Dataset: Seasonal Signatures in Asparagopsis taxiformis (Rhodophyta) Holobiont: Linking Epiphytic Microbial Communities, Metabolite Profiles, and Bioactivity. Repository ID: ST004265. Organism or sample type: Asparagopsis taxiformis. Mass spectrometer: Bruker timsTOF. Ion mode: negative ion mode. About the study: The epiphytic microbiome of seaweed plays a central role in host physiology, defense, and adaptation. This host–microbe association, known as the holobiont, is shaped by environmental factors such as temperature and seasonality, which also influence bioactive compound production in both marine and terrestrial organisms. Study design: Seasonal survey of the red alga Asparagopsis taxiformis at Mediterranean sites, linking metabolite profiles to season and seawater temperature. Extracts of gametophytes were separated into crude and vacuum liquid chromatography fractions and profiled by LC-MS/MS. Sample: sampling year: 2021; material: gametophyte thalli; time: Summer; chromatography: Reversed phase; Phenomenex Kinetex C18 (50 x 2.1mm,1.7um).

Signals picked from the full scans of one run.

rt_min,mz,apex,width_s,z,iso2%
11.15,789.326,2.0e3,34,-,-
11.15,760.619,2.0e3,77,-,-
11.15,755.556,1.8e3,14,-,-
11.15,221.154,1.8e3,87,-,-
11.15,359.013,1.7e3,6,-,-
11.15,657.335,1.7e3,42,-,-
11.15,770.487,1.7e3,35,-,-
11.15,325.184,1.5e3,19,-,-
11.15,629.491,1.4e3,13,-,-
11.15,126.922,1.4e3,17,-,-
11.15,488.270,1.3e3,15,-,-
11.15,689.117,1.2e3,22,-,-
11.15,640.522,1.1e3,13,-,-
11.18,840.477,2.2e3,43,-,-
11.18,1026.529,2.1e3,15,-,-
11.18,469.229,2.0e3,31,-,-
11.18,791.323,1.6e3,17,-,-
11.18,665.489,1.5e3,89,-,-
11.18,825.646,1.3e3,14,-,-
11.18,688.458,1.3e3,18,3,-
11.20,653.536,3.2e3,40,1,-
11.20,292.892,2.9e3,21,-,-
11.20,592.434,2.2e3,15,-,-
11.20,327.273,1.5e3,15,-,-
11.20,696.490,1.5e3,19,-,-
11.20,124.924,1.4e3,9,-,-
11.20,200.986,1.3e3,13,-,-
11.20,100.991,1.1e3,7,-,-
11.22,639.520,2.2e3,31,-,-
11.22,282.253,1.7e3,21,-,-
11.25,708.250,2.5e3,8,-,-
11.25,722.422,1.6e3,21,-,-
11.25,708.406,1.5e3,15,-,-
11.25,703.303,1.5e3,13,-,-
11.25,688.428,1.2e3,19,-,-
11.27,305.003,2.3e3,8,-,-
11.27,456.270,1.8e3,8,-,-
11.27,681.320,1.7e3,8,-,-
11.27,688.359,1.2e3,13,-,-
11.30,666.302,1.9e3,12,-,-
11.30,536.295,1.8e3,7,-,-
11.30,131.944,1.4e3,15,-,-
11.30,361.258,1.3e3,8,-,-
11.32,680.374,1.6e3,12,-,-
11.34,420.187,2.0e3,11,-,-
11.39,674.288,2.0e3,10,-,-
11.39,314.894,1.5e3,13,-,-
11.39,755.563,1.3e3,11,-,-
11.44,254.927,1.5e3,12,-,-
11.46,720.296,3.1e3,9,-,-
11.48,983.592,2.4e3,7,-,-
11.50,292.899,1.4e3,14,-,-
11.52,799.556,2.5e3,29,1,-
11.52,374.860,2.1e3,14,-,-
11.52,290.904,1.2e3,15,-,-
11.54,256.923,2.7e3,34,-,-
11.54,566.478,2.5e3,8,-,-
11.54,555.354,1.2e3,5,-,-
11.56,258.918,2.0e3,23,-,-
11.56,682.333,1.8e3,22,-,-
11.58,460.820,1.7e3,18,-,-
11.60,440.814,3.1e3,21,-,-
11.60,234.921,3.1e3,39,-,-
11.60,442.809,3.0e3,18,-,-
11.60,527.207,2.1e3,25,-,-
11.60,471.223,1.4e3,22,-,-
11.60,287.222,1.1e3,8,-,-
11.62,491.229,2.2e3,19,-,-
11.62,323.042,1.8e3,15,-,-
11.62,152.884,1.5e3,11,-,-
11.64,163.096,2.9e3,10,-,-
11.64,174.954,2.4e3,47,-,-
11.64,299.878,2.1e3,21,-,-
11.64,383.009,1.3e3,10,-,-
11.66,493.226,2.4e3,12,-,-
11.66,243.069,1.7e3,17,-,-
11.68,387.000,2.9e3,10,-,-
11.68,268.928,2.7e3,8,-,-
11.68,156.943,2.6e3,31,-,-
11.68,182.937,2.4e3,15,-,-
11.68,182.926,1.5e3,7,-,-
11.68,164.958,1.4e3,6,-,-
11.70,555.188,3.0e3,11,-,-
11.70,303.036,2.8e3,24,-,-
11.70,691.286,2.7e3,24,-,-
11.70,262.910,2.6e3,10,-,-
11.70,473.219,2.0e3,13,-,-
11.70,181.940,1.8e3,10,-,-
11.70,238.887,1.7e3,16,-,-
11.70,150.886,1.6e3,11,-,-
11.72,386.835,3.1e3,11,-,-
11.72,302.871,3.0e3,18,-,-
11.72,406.840,2.8e3,10,-,-
11.72,404.845,2.8e3,10,-,-
11.72,301.874,2.4e3,15,-,-
11.72,553.192,2.2e3,10,-,-
11.72,526.774,1.9e3,8,-,-
11.72,264.905,1.8e3,6,-,-
11.72,402.849,1.7e3,10,-,-
11.72,522.782,1.6e3,13,-,-
